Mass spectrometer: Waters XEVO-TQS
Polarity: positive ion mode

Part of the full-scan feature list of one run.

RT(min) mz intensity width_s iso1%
1.82 205.084 1.2e7 5 -
1.82 165.337 1.2e7 6 -
1.82 167.897 1.2e7 5 -
1.82 157.529 1.2e7 33 -
1.82 143.703 1.2e7 6 -
1.82 166.105 1.2e7 5 -
1.82 167.769 1.1e7 4 -
1.82 183.131 1.1e7 4 -
1.82 141.399 1.1e7 6 -
1.82 204.508 1.1e7 4 -
1.82 157.465 1.1e7 18 -
1.82 204.892 1.1e7 4 -
1.82 204.636 1.1e7 4 -
1.82 182.619 1.1e7 5 -
1.82 166.169 1.1e7 4 -
1.82 183.003 1.1e7 5 -
1.82 182.811 1.1e7 7 -
1.82 182.875 1.1e7 7 -
1.82 182.939 1.1e7 6 -
1.82 167.833 1.1e7 4 -
1.82 204.828 1.1e7 5 -
1.82 167.961 1.1e7 5 -
1.82 142.167 1.1e7 6 -
1.82 143.960 1.0e7 4 -
1.82 164.249 1.0e7 4 -
1.82 180.378 1.0e7 9 -
1.82 163.289 9.9e6 4 -
1.82 167.577 9.8e6 5 -
1.82 141.335 9.8e6 5 -
1.82 183.067 9.7e6 6 -
1.82 183.771 9.7e6 16 -
1.82 184.987 9.7e6 4 -
1.82 206.749 9.6e6 4 -
1.82 143.768 9.6e6 4 -
1.82 144.920 9.5e6 7 -
1.82 144.088 9.4e6 4 -
1.82 143.896 9.4e6 7 -
1.82 143.832 9.4e6 10 -
1.82 158.617 9.3e6 8 -
1.82 168.025 9.2e6 5 -
